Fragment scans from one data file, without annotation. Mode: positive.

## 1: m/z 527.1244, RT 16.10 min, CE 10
60.0466 / 14; 101.0764 / 14; 114.9100 / 25; 266.7805 / 27; 329.3480 / 25;
331.8068 / 14; 394.8225 / 26; 405.9887 / 25; 439.0573 / 24; 487.2639 / 27;
507.8017 / 14; 527.1245 / 1000

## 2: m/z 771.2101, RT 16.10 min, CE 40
170.0604 / 1000; 178.2257 / 68; 257.0596 / 159; 275.0712 / 96; 283.0392 / 213;
301.0499 / 387; 319.0608 / 217; 358.0722 / 53

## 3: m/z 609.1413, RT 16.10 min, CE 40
115.0562 / 36; 146.0906 / 37; 170.0605 / 679; 173.2076 / 46; 228.0335 / 165;
235.0276 / 42; 243.0445 / 77; 252.2577 / 41; 257.0602 / 249; 261.0551 / 148;
272.8028 / 36; 275.0709 / 480; 283.0393 / 164; 283.0858 / 56; 293.0814 / 92;
301.0501 / 1000; 319.0607 / 712; 324.3821 / 39; 350.8155 / 44; 380.9429 / 42;
397.9448 / 42; 440.2929 / 38; 452.2948 / 47

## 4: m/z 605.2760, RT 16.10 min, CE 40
64.9485 / 19; 76.9819 / 21; 157.1916 / 39; 178.2275 / 49; 239.0856 / 42;
333.9977 / 31; 384.1243 / 35; 449.1392 / 29; 477.7506 / 35; 498.7361 / 36;
605.2756 / 1000

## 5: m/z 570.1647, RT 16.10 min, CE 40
63.9524 / 54; 165.0711 / 63; 211.0753 / 996; 212.0830 / 169; 213.0367 / 233;
236.8125 / 54; 245.0631 / 220; 300.0690 / 1000; 332.1168 / 84; 342.1235 / 50;
376.1464 / 110; 503.1941 / 61

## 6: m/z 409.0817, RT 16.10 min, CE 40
85.0284 / 35; 175.1443 / 31; 178.2274 / 64; 189.0460 / 49; 233.0483 / 182;
233.1150 / 34; 251.0591 / 1000; 269.0702 / 194; 274.0750 / 32

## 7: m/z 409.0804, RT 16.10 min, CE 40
80.0436 / 39; 81.0699 / 38; 82.9446 / 35; 153.0116 / 34; 158.9971 / 34;
172.7876 / 34; 179.0167 / 38; 232.9266 / 41; 233.0483 / 196; 251.0588 / 1000;
269.0689 / 173; 376.1111 / 37; 383.8239 / 40

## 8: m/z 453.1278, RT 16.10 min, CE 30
277.0953 / 1000

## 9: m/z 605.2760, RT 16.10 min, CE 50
107.0080 / 97; 118.9716 / 48; 131.0080 / 49; 146.8673 / 34; 151.0342 / 138;
177.0497 / 44; 191.0296 / 52; 195.0602 / 225; 200.8784 / 35; 221.0760 / 75;
239.0869 / 399; 243.1203 / 100; 253.1029 / 51; 265.1024 / 106; 273.1314 / 34;
280.1492 / 34; 283.1129 / 230; 287.1468 / 157; 297.1291 / 52; 309.1289 / 95;
326.2375 / 36; 327.1386 / 61; 331.1730 / 72; 333.0325 / 36; 345.1892 / 41;
346.8187 / 34; 353.1545 / 49; 374.4128 / 31; 375.2000 / 50; 394.1623 / 43;
408.0450 / 41; 462.5428 / 35; 537.2880 / 87; 574.8063 / 41; 605.2758 / 1000

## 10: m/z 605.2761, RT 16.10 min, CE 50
64.0692 / 28; 66.0465 / 33; 84.0807 / 96; 122.1082 / 47; 131.0080 / 69;
145.9069 / 35; 151.0339 / 195; 170.0582 / 29; 171.9359 / 28; 176.1172 / 51;
178.2271 / 172; 178.9908 / 46; 193.0450 / 69; 195.0608 / 206; 221.0766 / 62;
237.0704 / 52; 239.0865 / 314; 243.1198 / 89; 253.1022 / 68; 265.1022 / 105;
267.7483 / 53; 283.1129 / 200; 287.1468 / 138; 296.1245 / 36; 309.1281 / 89;
319.9601 / 50; 327.1383 / 51; 331.1721 / 80; 336.6791 / 33; 405.3842 / 50;
438.4608 / 49; 499.1005 / 51; 536.3173 / 44; 605.2755 / 1000

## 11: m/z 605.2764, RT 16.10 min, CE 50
60.9984 / 54; 82.0612 / 29; 84.0807 / 150; 93.0919 / 52; 93.9117 / 55;
131.0079 / 60; 151.0341 / 162; 179.7796 / 51; 193.0447 / 56; 193.8327 / 43;
195.0606 / 249; 209.0766 / 99; 221.0757 / 71; 239.0864 / 252; 243.1202 / 70;
265.1026 / 75; 283.1131 / 211; 287.1466 / 195; 290.9032 / 54; 309.1294 / 93;
311.7536 / 55; 400.4534 / 35; 446.1052 / 59; 503.8849 / 48; 503.9216 / 47;
605.2758 / 1000

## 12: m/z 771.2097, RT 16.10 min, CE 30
113.9269 / 36; 170.0603 / 1000; 178.2251 / 87; 257.0609 / 85; 267.0743 / 66;
268.8709 / 34; 283.0396 / 513; 289.0563 / 47; 301.0500 / 566; 319.0609 / 205;
324.0682 / 30; 358.0718 / 338; 376.0819 / 134; 452.0934 / 59; 457.1556 / 31;
464.1831 / 76; 498.1733 / 33; 527.1263 / 98

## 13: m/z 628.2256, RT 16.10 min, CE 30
146.0600 / 55; 182.0812 / 63; 276.1599 / 1000

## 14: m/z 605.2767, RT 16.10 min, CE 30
51.0128 / 39; 51.0298 / 21; 60.9438 / 23; 188.9966 / 38; 198.2141 / 26;
277.1547 / 21; 304.1420 / 40; 384.1236 / 63; 429.1449 / 207; 511.0446 / 41;
536.5887 / 44; 576.5046 / 42; 605.2752 / 1000

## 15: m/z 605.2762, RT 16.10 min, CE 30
67.0971 / 45; 84.0808 / 50; 85.0026 / 23; 89.0019 / 41; 116.1471 / 25;
175.0913 / 44; 330.2174 / 53; 370.0671 / 36; 412.1206 / 49; 414.9262 / 38;
429.1454 / 146; 475.1483 / 46; 536.0695 / 41; 548.1189 / 36; 568.9934 / 37;
580.4449 / 37; 605.2753 / 1000

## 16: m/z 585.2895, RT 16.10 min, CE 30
62.9215 / 67; 114.0667 / 83; 170.0605 / 411; 178.2164 / 75; 230.9887 / 63;
301.0505 / 71; 301.8605 / 72; 312.0732 / 67; 324.1066 / 66; 364.6936 / 70;
400.8116 / 65; 418.1444 / 152; 464.1791 / 65; 465.6805 / 66; 465.7215 / 92;
467.3651 / 66; 494.5167 / 76; 552.9228 / 43; 553.5150 / 65; 566.2125 / 67;
585.2889 / 1000

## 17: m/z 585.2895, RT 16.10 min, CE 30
170.0603 / 212; 208.2568 / 52; 277.0964 / 56; 286.7991 / 51; 300.3163 / 56;
301.0519 / 54; 364.9704 / 64; 388.0223 / 51; 409.1216 / 61; 409.1746 / 54;
498.8040 / 67; 548.1451 / 57; 568.9748 / 57; 585.2896 / 1000

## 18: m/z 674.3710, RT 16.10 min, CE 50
114.0664 / 1000; 550.6489 / 31

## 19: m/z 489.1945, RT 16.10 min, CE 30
313.1620 / 1000

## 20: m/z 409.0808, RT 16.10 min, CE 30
233.0263 / 31; 233.0487 / 171; 233.0800 / 34; 233.1157 / 123; 251.0592 / 1000;
269.0699 / 212; 293.0698 / 40

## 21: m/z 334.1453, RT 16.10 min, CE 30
116.9975 / 49; 170.0605 / 130; 177.1285 / 60; 199.1098 / 271; 200.1175 / 172;
218.9397 / 48; 225.9057 / 46; 238.2015 / 52; 270.1471 / 1000; 271.1547 / 414;
275.1719 / 47; 293.1068 / 74; 304.8786 / 62; 311.0396 / 53; 334.1452 / 523

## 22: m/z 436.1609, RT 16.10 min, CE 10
260.1285 / 23; 436.1605 / 1000

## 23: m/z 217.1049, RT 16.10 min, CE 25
74.0966 / 7; 152.9388 / 7; 173.0135 / 7; 217.1048 / 1000

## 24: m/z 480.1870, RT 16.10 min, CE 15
203.0705 / 148; 304.1545 / 1000; 379.1026 / 78; 480.1869 / 583

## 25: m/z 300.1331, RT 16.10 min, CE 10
205.0910 / 6; 225.0883 / 8; 227.1039 / 5; 247.1015 / 9; 249.1172 / 23;
283.1754 / 54; 300.1331 / 1000

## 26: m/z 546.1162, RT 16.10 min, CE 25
370.0836 / 1000; 546.1161 / 67

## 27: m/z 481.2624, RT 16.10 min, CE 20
178.2286 / 5; 203.0703 / 32; 204.0737 / 31; 287.1305 / 6; 304.1549 / 44;
305.1016 / 22; 305.1371 / 19; 305.1582 / 101; 305.1864 / 36; 481.2625 / 1000

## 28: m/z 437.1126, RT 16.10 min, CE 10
178.2258 / 5; 261.0736 / 14; 261.1476 / 6; 279.0905 / 16; 303.0907 / 5;
321.1009 / 17; 333.1006 / 7; 375.1118 / 9; 377.0906 / 27; 379.1073 / 6;
389.0905 / 33; 437.1119 / 1000

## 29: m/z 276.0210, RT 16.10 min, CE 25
167.0731 / 13; 247.9893 / 6; 276.0207 / 1000

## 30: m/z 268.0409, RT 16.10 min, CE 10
165.0911 / 50; 226.0186 / 70; 226.8754 / 72; 240.0458 / 863; 244.8856 / 330;
245.0695 / 99; 247.0729 / 134; 256.0781 / 247; 268.0407 / 1000

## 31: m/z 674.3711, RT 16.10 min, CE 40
114.0664 / 1000

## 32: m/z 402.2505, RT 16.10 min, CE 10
191.1061 / 5; 209.1176 / 35; 210.0315 / 17; 245.1146 / 20; 268.0935 / 9;
402.2497 / 1000

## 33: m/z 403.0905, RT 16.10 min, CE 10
209.1540 / 37; 227.1643 / 38; 269.0688 / 6; 287.0789 / 31; 299.0784 / 8;
403.0902 / 1000

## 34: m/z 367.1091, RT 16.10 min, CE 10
191.1059 / 13; 367.1091 / 1000

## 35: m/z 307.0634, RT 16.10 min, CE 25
276.0210 / 1000

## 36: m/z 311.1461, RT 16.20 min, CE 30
81.0700 / 56; 81.9663 / 52; 85.0283 / 56; 93.0698 / 59; 107.0854 / 79;
109.1011 / 80; 133.0648 / 69; 135.1169 / 58; 136.0757 / 54; 168.1024 / 56;
178.2274 / 81; 183.1017 / 82; 193.1017 / 63; 211.1117 / 122; 215.1062 / 68;
223.1121 / 93; 225.0601 / 72; 226.0896 / 173; 229.1217 / 93; 231.1371 / 65;
247.0946 / 76; 247.1332 / 52; 251.0834 / 63; 251.1792 / 62; 253.1582 / 56;
257.1174 / 86; 265.1221 / 67; 265.1586 / 139; 269.0495 / 62; 269.0952 / 114;
275.1284 / 63; 283.1332 / 59; 283.1685 / 93; 293.1356 / 55; 293.1905 / 95;
311.1469 / 1000

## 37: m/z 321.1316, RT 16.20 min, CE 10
57.9724 / 19; 61.0795 / 17; 64.0289 / 14; 79.0574 / 15; 87.1030 / 10;
116.9131 / 16; 152.9378 / 17; 155.8806 / 17; 173.1094 / 10; 232.8278 / 10;
247.2439 / 22; 250.1583 / 19; 251.0609 / 18; 256.9093 / 41; 277.0975 / 20;
279.8614 / 19; 280.0488 / 30; 280.8944 / 42; 291.7856 / 20; 302.7107 / 19;
321.1319 / 1000

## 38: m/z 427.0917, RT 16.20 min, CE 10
58.0728 / 11; 66.9348 / 17; 120.8533 / 12; 122.8667 / 12; 178.2284 / 32;
212.0242 / 20; 234.9363 / 20; 251.1258 / 88; 260.9913 / 95; 268.2634 / 19;
269.2106 / 32; 279.0025 / 93; 381.0850 / 22; 399.0952 / 107; 415.1196 / 23;
427.0911 / 1000

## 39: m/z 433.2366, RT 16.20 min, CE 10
69.0921 / 14; 79.9714 / 13; 114.0657 / 14; 119.9641 / 9; 139.0751 / 43;
141.8764 / 14; 173.8691 / 14; 178.2281 / 22; 191.8300 / 12; 196.9830 / 12;
243.2228 / 13; 257.1736 / 15; 291.7482 / 12; 317.8722 / 12; 338.2690 / 14;
363.0254 / 14; 387.1365 / 12; 405.0947 / 12; 405.1219 / 23; 405.1793 / 14;
416.2570 / 101; 433.2366 / 1000

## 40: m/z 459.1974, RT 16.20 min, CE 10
89.0595 / 36; 133.0857 / 50; 138.9183 / 33; 147.0801 / 39; 159.0281 / 37;
159.1166 / 224; 174.1757 / 31; 177.1115 / 38; 187.1112 / 41; 205.1223 / 194;
216.0642 / 32; 226.9835 / 30; 283.1511 / 37; 345.1329 / 51; 363.1434 / 1000;
372.3861 / 34; 381.1546 / 33; 388.4546 / 31; 431.1205 / 38; 441.1839 / 37

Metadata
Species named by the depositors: Homo sapiens
Project: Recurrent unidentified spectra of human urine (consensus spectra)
